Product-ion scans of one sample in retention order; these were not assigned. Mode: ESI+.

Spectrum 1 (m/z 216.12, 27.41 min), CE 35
#MZ|norm. int.
115.94|4.2
116.94|4.0
125.96|28.0
198.08|100.0

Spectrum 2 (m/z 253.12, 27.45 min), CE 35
#MZ|norm. int.
119.92|100.0
126.80|2.2
207.05|2.1
235.01|58.0
236.16|2.1
243.76|3.9

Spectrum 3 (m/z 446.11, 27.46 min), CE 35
#MZ|norm. int.
129.07|4.3
146.99|10.8
200.89|4.7
203.04|4.4
219.09|5.7
246.08|32.8
247.21|5.6
248.17|4.7
260.13|8.9
261.21|28.0
262.16|10.2
276.17|4.4
284.06|100.0
298.20|7.4
314.15|13.5
333.26|5.8
345.19|4.9
357.27|4.6
371.14|4.9
393.40|5.4
409.26|6.5
410.42|5.8
421.93|10.3
427.40|20.8
428.38|57.6
429.39|12.3
436.73|14.9
437.51|66.8

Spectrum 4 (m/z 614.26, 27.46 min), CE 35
#MZ|norm. int.
188.26|13.7
279.00|17.6
291.19|26.0
300.28|13.6
324.58|34.0
343.55|21.4
344.23|15.4
380.42|22.3
394.20|24.9
449.37|15.6
452.41|16.6
456.66|14.2
458.26|13.3
482.15|26.6
484.39|19.3
485.47|28.1
512.21|21.9
528.66|100.0
530.34|15.3
532.84|32.1
542.42|16.1
563.27|33.8
578.14|42.3
595.62|31.1
596.43|72.1
598.93|28.7
604.32|17.2
605.85|18.6

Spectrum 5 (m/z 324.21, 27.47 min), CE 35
#MZ|norm. int.
212.09|4.2
235.03|3.9
268.17|100.0
306.10|5.2
314.94|4.0

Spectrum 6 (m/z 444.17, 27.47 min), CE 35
#MZ|norm. int.
157.10|18.3
181.98|6.6
211.06|21.1
213.21|6.3
228.34|11.3
230.76|12.8
239.01|16.6
248.94|8.2
253.22|7.8
270.38|11.5
282.13|17.0
294.41|14.4
300.94|7.9
324.22|9.6
329.01|18.0
331.22|8.4
341.24|21.2
352.23|10.2
359.35|10.3
369.33|27.3
381.00|8.3
385.32|11.4
400.41|9.4
420.95|26.0
424.87|6.7
426.18|82.6
427.32|100.0
435.80|10.5

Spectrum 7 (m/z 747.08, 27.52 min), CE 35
#MZ|norm. int.
344.10|19.7
371.30|61.4
393.08|29.0
404.23|31.6
459.08|12.2
481.51|22.8
485.16|12.5
500.86|16.0
516.21|24.6
520.52|15.6
547.68|30.7
566.15|18.4
572.63|21.4
585.52|12.7
590.15|37.7
605.54|31.0
614.34|30.8
618.49|18.6
638.27|14.5
649.28|57.8
663.94|25.3
666.19|23.8
683.97|16.3
710.33|24.5
717.65|38.5
728.45|100.0
729.42|75.0
737.57|69.4

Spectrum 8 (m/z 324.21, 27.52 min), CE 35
#MZ|norm. int.
212.10|3.1
268.13|100.0
306.16|3.3
314.99|3.5

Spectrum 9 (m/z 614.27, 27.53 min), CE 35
#MZ|norm. int.
263.17|18.0
307.43|13.3
346.84|22.8
368.20|20.8
385.89|16.4
414.39|51.0
423.37|22.9
433.80|13.6
453.49|63.2
468.40|15.9
482.16|85.5
485.23|26.9
491.16|24.6
513.63|16.5
522.13|20.2
528.86|100.0
533.25|16.8
537.33|26.9
547.43|29.3
554.17|15.4
561.33|23.3
577.49|28.8
578.23|41.5
587.76|46.8
592.22|27.6
596.42|51.9
604.83|31.7
605.44|22.2

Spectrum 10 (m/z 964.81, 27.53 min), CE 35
#MZ|norm. int.
478.32|27.0
522.24|23.1
536.37|13.0
758.21|100.0
802.29|69.9
803.16|21.2
806.49|6.3
813.77|12.4
818.23|12.5
831.18|39.1
860.43|22.5
898.01|22.8
934.34|4.6

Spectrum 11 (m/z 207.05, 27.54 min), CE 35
#MZ|norm. int.
88.90|13.9
122.84|4.2
132.93|32.9
136.94|4.2
144.90|21.9
147.02|11.5
148.93|3.8
149.90|2.0
151.03|65.6
160.98|30.7
162.02|2.1
162.94|5.3
165.01|13.9
166.07|4.4
171.06|3.6
173.37|2.0
175.01|9.8
176.19|4.2
177.06|2.3
177.92|3.3
179.05|29.3
188.95|100.0
190.28|7.1
198.52|15.6

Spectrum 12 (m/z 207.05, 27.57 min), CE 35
#MZ|norm. int.
88.93|9.4
95.02|2.2
106.87|2.2
118.91|2.6
120.92|3.3
122.96|3.0
132.97|32.9
136.02|2.2
137.03|2.9
138.89|2.7
145.01|15.1
146.93|6.6
148.92|2.7
151.03|59.7
160.92|36.4
163.03|7.2
165.00|11.4
171.03|3.0
174.86|10.0
176.13|2.7
176.96|2.0
179.04|28.1
188.82|100.0
189.94|3.4
198.49|8.1

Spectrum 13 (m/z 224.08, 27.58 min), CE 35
#MZ|norm. int.
177.99|5.6
188.78|2.8
196.09|3.2
206.80|100.0

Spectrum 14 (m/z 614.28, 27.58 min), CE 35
#MZ|norm. int.
188.44|12.1
277.25|13.2
305.33|13.0
343.21|26.6
414.32|28.1
423.70|13.3
428.88|12.5
452.14|29.8
473.35|16.5
482.33|57.5
485.00|32.1
499.52|16.4
505.86|22.9
521.04|13.2
524.34|11.0
528.71|31.1
529.37|20.2
530.98|27.9
547.98|10.7
558.27|13.4
566.21|15.4
570.13|20.8
570.81|16.6
572.54|10.1
578.48|21.7
579.32|15.5
596.06|100.0
597.19|13.9

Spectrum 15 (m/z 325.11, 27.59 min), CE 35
#MZ|norm. int.
212.09|4.0
268.17|100.0
269.15|20.4
288.94|4.6
307.08|2.8
315.70|2.1

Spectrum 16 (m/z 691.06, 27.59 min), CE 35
#MZ|norm. int.
269.09|47.8
322.15|19.6
332.33|18.4
358.98|69.8
385.33|22.9
398.28|27.3
401.47|25.7
413.49|20.1
424.85|23.3
472.38|18.4
476.20|30.9
484.90|46.9
486.13|18.0
492.77|40.5
518.44|48.5
529.11|54.2
533.20|41.5
537.81|34.2
543.90|21.9
558.43|37.9
560.40|17.2
562.35|18.2
571.31|19.8
575.47|46.3
646.39|19.4
655.31|61.4
672.48|100.0
673.42|48.2

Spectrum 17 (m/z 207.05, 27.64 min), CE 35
#MZ|norm. int.
88.93|8.7
120.97|2.1
123.03|3.0
133.00|17.6
137.14|3.3
138.93|2.8
145.02|10.5
146.98|8.6
150.99|48.2
160.95|28.7
163.04|5.8
165.02|11.9
166.03|2.0
174.95|5.6
176.00|2.4
177.07|3.3
179.01|27.0
188.85|100.0
189.97|2.7
197.80|2.2

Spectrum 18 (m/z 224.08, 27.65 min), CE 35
#MZ|norm. int.
178.04|2.5
188.65|4.4
206.80|100.0

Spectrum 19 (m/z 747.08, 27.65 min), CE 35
#MZ|norm. int.
229.79|20.9
358.48|22.9
379.03|40.3
390.00|31.3
414.03|21.3
455.52|14.9
467.01|13.6
486.28|31.2
502.26|17.4
517.41|31.7
536.16|16.9
543.68|22.4
552.12|13.6
566.11|31.4
584.27|21.7
596.63|28.6
613.55|20.4
614.19|22.2
617.89|26.2
626.66|20.6
641.16|28.9
656.24|44.2
657.38|24.9
693.67|37.8
722.97|27.8
728.36|100.0
729.55|58.3
730.38|23.5

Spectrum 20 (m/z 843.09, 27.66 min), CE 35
#MZ|norm. int.
451.73|13.9
464.23|57.4
503.15|25.7
548.22|9.6
550.15|6.4
600.40|24.4
602.26|19.5
607.86|7.1
645.57|18.2
653.38|32.0
689.88|13.2
696.75|23.9
738.36|22.0
739.32|100.0
798.59|24.3
824.30|12.6
825.26|22.4

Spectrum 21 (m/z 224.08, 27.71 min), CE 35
#MZ|norm. int.
178.04|2.0
188.62|4.4
206.24|10.5
206.89|100.0

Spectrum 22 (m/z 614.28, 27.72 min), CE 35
#MZ|norm. int.
395.10|8.8
442.66|6.4
453.71|18.4
476.10|9.2
481.43|6.8
488.46|13.3
495.24|9.3
499.54|16.2
509.44|8.3
528.78|100.0
529.39|7.8
540.97|6.9
541.81|7.0
543.62|10.9
550.41|6.1
552.85|8.6
554.38|12.4
556.19|6.8
557.06|6.1
568.18|12.9
574.11|12.2
577.95|6.0
586.40|15.7
596.38|38.7
598.97|18.6
603.34|9.7
604.90|6.0
605.60|21.4

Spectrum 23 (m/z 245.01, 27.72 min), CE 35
#MZ|norm. int.
84.92|6.8
85.94|8.6
101.93|13.2
113.00|5.8
115.94|100.0
128.94|13.9
147.04|14.8
148.03|4.3
169.84|21.2
183.07|8.1
198.04|21.5
199.11|19.1
200.17|8.9
201.00|11.0
202.06|28.6
203.01|4.6
209.06|5.5
215.18|15.0
215.99|4.6
217.07|19.9
219.15|7.3
222.07|8.2
226.32|46.7
227.02|81.8
228.16|20.9
235.51|38.6
236.40|17.0
238.80|15.9

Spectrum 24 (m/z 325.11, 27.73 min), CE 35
#MZ|norm. int.
211.99|3.5
268.11|100.0
269.25|21.2
288.83|5.1
307.10|3.5

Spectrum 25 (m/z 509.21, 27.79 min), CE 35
#MZ|norm. int.
147.97|17.6
159.97|82.5
172.06|27.1
184.01|17.3
190.02|54.0
191.06|58.4
201.95|10.7
214.10|15.6
220.02|11.1
238.18|33.0
256.07|17.9
268.17|22.1
280.12|41.8
283.10|12.3
298.24|28.8
301.11|20.1
316.10|14.3
319.08|11.5
406.25|9.1
412.22|19.2
424.27|30.3
430.21|54.0
442.29|44.4
448.19|100.0
460.22|64.6
466.26|63.2
478.22|46.9
491.30|22.4

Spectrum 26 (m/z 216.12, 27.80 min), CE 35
#MZ|norm. int.
125.93|29.2
198.07|100.0

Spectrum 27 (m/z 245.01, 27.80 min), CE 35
#MZ|norm. int.
86.02|4.6
101.93|9.4
112.85|3.7
115.90|100.0
129.03|6.7
133.00|4.8
142.03|6.9
146.90|5.1
155.96|3.8
169.85|20.8
184.03|4.3
185.03|3.2
198.17|7.4
199.03|9.5
200.07|5.1
201.19|6.4
202.09|27.7
208.87|4.1
212.97|5.2
215.05|5.7
216.11|13.6
217.06|13.9
226.05|28.0
227.02|40.2
228.00|12.6
229.18|4.2
235.35|24.7
236.15|7.8

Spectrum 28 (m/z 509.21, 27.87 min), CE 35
#MZ|norm. int.
147.93|16.6
159.90|52.6
172.13|15.9
190.02|44.0
190.99|35.0
202.08|12.9
214.11|20.0
220.11|10.8
238.09|24.1
251.96|9.5
256.19|15.9
268.07|24.5
280.11|35.3
283.14|15.1
286.16|15.7
298.07|26.2
301.06|16.1
319.07|13.5
412.24|10.9
424.33|20.1
430.30|40.0
442.26|44.3
448.32|100.0
460.30|48.3
466.22|61.9
478.27|47.0
490.75|9.0
491.42|20.0

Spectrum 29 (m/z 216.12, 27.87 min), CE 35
#MZ|norm. int.
125.95|27.5
198.06|100.0

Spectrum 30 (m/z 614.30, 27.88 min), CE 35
#MZ|norm. int.
190.99|14.0
272.17|12.8
293.23|20.6
407.38|22.5
408.23|24.8
419.94|13.7
432.74|16.1
434.37|22.3
452.14|19.7
453.35|20.1
467.69|16.5
480.00|15.5
482.33|18.0
528.94|83.9
530.72|21.9
532.77|16.5
539.38|19.1
541.46|14.6
556.69|17.4
564.61|18.3
571.49|14.6
578.30|12.9
590.39|33.9
591.88|18.7
596.17|100.0
596.97|25.7
598.27|16.0
602.46|59.5

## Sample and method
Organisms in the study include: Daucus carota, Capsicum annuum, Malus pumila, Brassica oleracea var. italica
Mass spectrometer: LTQ-FT (Thermo Fisher Scientific)
Sample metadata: isolate: KDRI2022_SE62_KP010; organism: Citrus unshiu; tissue: peeled fruit
Study: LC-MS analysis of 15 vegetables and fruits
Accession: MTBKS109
